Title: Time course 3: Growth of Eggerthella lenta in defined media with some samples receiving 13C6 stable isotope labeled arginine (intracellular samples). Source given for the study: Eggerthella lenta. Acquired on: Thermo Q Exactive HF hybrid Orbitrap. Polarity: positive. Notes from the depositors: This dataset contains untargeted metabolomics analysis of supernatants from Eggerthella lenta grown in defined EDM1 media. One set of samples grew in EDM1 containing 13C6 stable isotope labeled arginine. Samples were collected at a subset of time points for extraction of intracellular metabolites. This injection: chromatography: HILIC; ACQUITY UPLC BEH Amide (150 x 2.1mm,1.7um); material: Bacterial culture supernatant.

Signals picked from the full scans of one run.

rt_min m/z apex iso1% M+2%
4.40 202.143 8.7e4 - -
4.40 364.798 7.9e4 - -
4.40 245.075 6.4e4 - -
4.40 405.824 6.1e4 - -
4.40 300.202 5.7e4 - -
4.40 304.902 4.4e4 - -
4.40 432.823 4.3e4 - -
4.41 77.039 6.2e5 9 -
4.41 111.055 2.1e5 - -
4.41 286.892 2.0e5 - -
4.41 214.067 1.5e5 - -
4.41 197.168 1.1e5 - -
4.41 230.248 8.6e4 - -
4.41 258.886 4.8e4 - -
4.41 245.114 4.5e4 - -
4.41 106.050 4.3e4 - -
4.42 182.993 1.4e5 - -
4.42 96.961 1.1e5 - -
4.42 115.964 7.7e4 - -
4.42 332.912 7.4e4 - -
4.42 144.989 6.3e4 - -
4.42 214.050 5.5e4 - -
4.42 407.823 4.6e4 - -
4.43 154.990 2.9e5 - -
4.43 214.145 2.8e5 - -
4.43 198.177 2.8e5 - -
4.43 182.976 1.6e5 - -
4.43 214.037 1.3e5 - -
4.43 215.105 1.1e5 - -
4.43 196.184 9.6e4 - -
4.43 196.117 5.8e4 - -
4.44 98.512 7.0e5 - -
4.44 88.112 3.6e5 - -
4.44 182.994 1.8e5 - -
4.44 214.123 1.1e5 - -
4.45 140.967 4.8e4 - -
4.46 182.971 7.4e4 - -
4.47 141.965 2.0e5 - -
4.47 129.959 1.5e5 - -
4.47 198.194 7.8e4 - -
4.47 195.186 7.2e4 - -
4.47 214.139 5.7e4 - -
4.47 127.968 4.3e4 - -
4.47 99.969 4.3e4 - -
4.48 98.512 6.8e5 - -
4.48 92.037 2.5e5 - -
4.48 142.991 2.2e5 - -
4.48 197.168 1.1e5 - -
4.48 198.196 8.9e4 - -
4.48 196.189 4.6e4 - -
4.48 182.154 4.3e4 - -
4.49 125.071 3.2e5 - -
4.49 197.001 6.7e4 - -
4.49 145.097 5.2e4 - -
4.49 221.994 4.5e4 - -
4.49 199.964 4.4e4 - -
4.49 313.906 4.3e4 - -
4.49 99.092 4.3e4 - -
4.50 182.976 1.8e5 - -
4.50 237.232 8.4e4 - -
4.50 60.058 6.3e4 - -
4.50 209.946 5.6e4 - -
4.50 75.094 5.0e4 - -
4.50 400.822 4.8e4 - -
4.50 115.979 4.8e4 - -
4.50 194.118 4.7e4 - -
4.50 197.980 4.3e4 - -
4.50 486.846 4.3e4 - -
4.50 223.054 4.1e4 - -
4.51 140.967 5.5e4 - -
4.51 258.886 5.2e4 - -
4.52 345.894 1.5e5 - -
4.54 139.999 1.2e5 - -
4.54 240.991 9.0e4 - -
4.54 114.967 7.0e4 - -
4.54 99.014 5.4e4 - -
4.54 142.000 4.2e4 - -
4.55 141.952 2.3e5 - -
4.55 359.819 1.3e5 - -
4.55 181.170 4.8e4 - -
4.55 90.092 4.4e4 - -
4.56 114.128 1.3e5 - -
4.56 214.044 6.3e4 - -
4.56 99.969 5.9e4 - -
4.56 186.957 4.3e4 - -
4.56 214.128 6.8e4 - -
4.56 140.967 5.4e4 - -
4.56 74.100 5.3e4 - -
4.56 404.816 5.1e4 - -
4.56 215.109 4.9e4 - -
4.57 98.512 6.8e5 - -
4.60 72.081 7.0e5 - -
4.60 190.979 5.9e4 - -
4.60 462.147 4.8e4 - -
4.60 130.159 4.0e5 - -
4.60 214.030 2.8e5 - -
4.60 60.058 6.2e4 - -
4.61 77.039 6.4e5 - -
4.61 61.040 5.7e5 - -
4.61 192.160 2.8e5 - -
